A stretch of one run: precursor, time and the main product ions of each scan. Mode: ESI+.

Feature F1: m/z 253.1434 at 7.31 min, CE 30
65.2262;88, 71.6588;95, 111.5419;92, 143.1750;100, 153.4113;95

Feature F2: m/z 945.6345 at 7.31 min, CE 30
149.8919;2, 184.0731;100, 300.0139;7, 301.0113;7, 524.3159;4, 525.3245;3, 526.3299;6, 552.0461;3, 625.5032;2, 634.6921;2, 828.5592;5

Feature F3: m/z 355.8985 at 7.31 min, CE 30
62.1782;100, 62.5620;100, 89.7749;99

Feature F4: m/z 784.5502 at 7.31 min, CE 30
95.9823;13, 184.0732;100, 190.2220;14, 250.3001;12

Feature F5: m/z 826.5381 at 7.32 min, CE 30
125.0002;2, 184.0732;100, 185.0768;3

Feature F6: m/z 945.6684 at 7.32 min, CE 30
168.0671;2, 184.0523;4, 184.0731;100, 185.0768;3, 300.0142;4, 301.0128;6, 524.3143;5, 525.3220;3, 526.3267;2, 614.7979;2, 828.5533;5

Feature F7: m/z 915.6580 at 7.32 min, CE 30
159.1065;26, 167.8618;23, 184.0739;100, 316.9404;24, 331.1802;30

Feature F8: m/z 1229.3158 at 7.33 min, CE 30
146.9821;15, 184.0727;100, 186.1988;10, 397.8362;10, 474.8678;10, 524.3058;14, 572.0562;12, 667.4634;10, 863.0714;11

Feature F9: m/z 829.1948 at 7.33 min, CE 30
124.9997;2, 184.0733;100, 185.0766;4

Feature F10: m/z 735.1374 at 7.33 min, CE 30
81.9694;39, 84.0809;99, 99.9518;46, 102.0910;100, 123.1167;88, 166.1595;49, 184.0736;56, 202.1076;56, 284.1866;48, 723.1492;69

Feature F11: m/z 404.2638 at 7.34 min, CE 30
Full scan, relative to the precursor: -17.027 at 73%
82.3184;100, 87.9134;88, 190.1829;79, 227.5116;89, 271.4117;95

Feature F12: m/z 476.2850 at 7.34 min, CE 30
259.3209;100, 291.3232;83, 310.0695;88, 471.9760;99

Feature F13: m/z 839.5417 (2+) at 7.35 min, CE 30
156.2979;3, 181.0265;3, 184.0732;100, 259.7635;3, 524.3154;8, 526.3301;5, 667.4706;25, 668.4734;9, 791.4614;8, 792.4633;4, 828.5399;5, 850.5293;11, 851.5422;4

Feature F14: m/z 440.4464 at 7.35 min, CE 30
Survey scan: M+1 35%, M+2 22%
63.9514;100, 65.4333;85, 68.2650;99, 101.1499;81, 102.5127;86, 106.4558;91, 399.1043;81

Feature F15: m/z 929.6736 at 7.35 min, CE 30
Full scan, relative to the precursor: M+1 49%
184.0734;100, 196.0925;33, 211.1682;27, 770.7231;32

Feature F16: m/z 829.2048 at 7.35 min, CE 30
124.9994;2, 184.0733;100, 185.0764;4

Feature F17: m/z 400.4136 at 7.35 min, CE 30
53.0608;100, 96.0440;83, 109.8991;77, 168.8461;89, 190.1362;85

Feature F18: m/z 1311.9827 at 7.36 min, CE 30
184.0737;100, 258.1606;40, 307.7979;38, 492.3040;39

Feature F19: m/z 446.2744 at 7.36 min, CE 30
73.8719;100, 85.0801;93, 122.6798;92, 239.7943;83

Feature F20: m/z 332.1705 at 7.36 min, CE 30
82.0995;88, 132.9537;95, 202.8481;95, 279.8202;100

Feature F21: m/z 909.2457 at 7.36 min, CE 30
184.0735;100, 310.6541;26, 534.0588;23, 677.8351;28

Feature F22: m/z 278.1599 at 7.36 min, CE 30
74.6731;77, 149.0240;100

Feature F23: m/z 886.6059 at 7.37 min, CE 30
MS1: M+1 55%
184.0733;100, 828.5589;3

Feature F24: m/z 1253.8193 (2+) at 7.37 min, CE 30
184.0729;100, 204.2386;9, 361.2798;9, 524.3168;20, 558.0391;8, 667.4688;33, 668.4838;10, 791.4601;16, 850.5359;16, 2375.6641;10

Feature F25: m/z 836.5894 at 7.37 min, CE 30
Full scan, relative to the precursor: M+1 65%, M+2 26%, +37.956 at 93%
101.0978;2, 184.0732;100, 342.4500;2, 601.3071;3

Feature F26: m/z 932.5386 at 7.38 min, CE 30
146.9823;28, 184.0732;42, 387.7351;17, 667.4695;100, 791.4648;39, 850.5391;36

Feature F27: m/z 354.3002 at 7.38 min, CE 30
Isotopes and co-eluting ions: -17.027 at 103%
63.0524;90, 69.1507;96, 89.4004;90, 105.8941;93, 117.3511;100, 137.4725;95

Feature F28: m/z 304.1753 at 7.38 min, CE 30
86.1904;90, 194.5768;100, 195.4900;86, 255.9217;99, 263.6450;90

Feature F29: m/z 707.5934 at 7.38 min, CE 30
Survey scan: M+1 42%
368.3525;100, 512.8719;29, 579.7123;31, 707.5921;98

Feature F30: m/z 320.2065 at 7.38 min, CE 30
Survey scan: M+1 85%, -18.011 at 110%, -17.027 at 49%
50.1559;82, 72.5577;93, 97.0644;100, 97.0843;95, 128.6676;87, 129.7672;94

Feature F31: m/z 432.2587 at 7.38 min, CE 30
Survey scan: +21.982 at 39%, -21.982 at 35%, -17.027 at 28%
88.1115;100, 146.1305;87, 325.7834;63, 346.1371;63, 408.2266;70

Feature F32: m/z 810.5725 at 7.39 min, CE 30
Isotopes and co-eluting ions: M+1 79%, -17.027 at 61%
86.0967;3, 124.9999;2, 184.0732;100, 185.0773;3, 752.5243;4

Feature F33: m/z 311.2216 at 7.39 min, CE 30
56.9033;75, 75.9023;75, 163.7967;74, 194.8252;100

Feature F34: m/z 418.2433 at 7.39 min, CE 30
65.9331;95, 99.0058;100, 108.9722;100, 243.9116;85, 255.9851;81

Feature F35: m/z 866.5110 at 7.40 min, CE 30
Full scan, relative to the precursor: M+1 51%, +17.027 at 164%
93.9581;18, 162.9565;48, 184.0735;100, 256.7164;24, 807.4355;47

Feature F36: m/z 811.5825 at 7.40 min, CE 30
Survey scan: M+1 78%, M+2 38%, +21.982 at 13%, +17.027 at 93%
86.0963;5, 146.9821;9, 184.0521;4, 184.0733;100, 185.0763;9, 258.0780;2, 341.9463;2, 607.8943;2, 629.4522;13, 753.5342;2

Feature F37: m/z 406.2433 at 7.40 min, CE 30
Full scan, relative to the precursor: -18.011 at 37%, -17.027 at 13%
61.9129;72, 70.9934;87, 76.0066;67, 80.9944;70, 81.9951;66, 97.9097;76, 105.0805;67, 106.9121;73, 109.1037;68, 113.0261;67, 118.0936;74, 120.9999;75, 125.0556;65, 133.9290;71, 151.0502;67, 156.0147;68, 160.8470;65, 161.1252;100, 167.1012;66, 204.0940;67, 216.8642;67, 235.8769;66, 240.8069;76, 257.7100;68, 263.2350;70, 266.0578;75, 274.9584;71, 282.3261;67, 287.8015;67, 289.8738;80, 297.9091;69, 308.8699;68, 318.2848;72, 327.8269;70, 334.0952;86, 393.8673;68

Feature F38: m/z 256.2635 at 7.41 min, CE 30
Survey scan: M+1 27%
80.1688;15, 136.5971;14, 210.8665;15, 239.1281;15, 256.2634;100

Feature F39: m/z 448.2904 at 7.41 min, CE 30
88.1121;100, 134.0876;89, 275.8632;64, 346.2588;85

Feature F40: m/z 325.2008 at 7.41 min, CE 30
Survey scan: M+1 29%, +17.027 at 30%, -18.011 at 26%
69.0695;100, 87.0146;88, 124.1675;81, 288.1805;93

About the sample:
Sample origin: Caenorhabditis elegans
Acquired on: Thermo Orbitrap ID-X Tribrid
Study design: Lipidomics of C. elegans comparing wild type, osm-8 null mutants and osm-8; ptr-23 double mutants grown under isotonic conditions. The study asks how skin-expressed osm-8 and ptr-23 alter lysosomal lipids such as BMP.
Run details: material: whole worms (day 1 adults); medium: NGM plates with OP50, 51 mM NaCl; method: positive mode lipidomics, C18; genotype: wild type; time: day 1 adult
Project: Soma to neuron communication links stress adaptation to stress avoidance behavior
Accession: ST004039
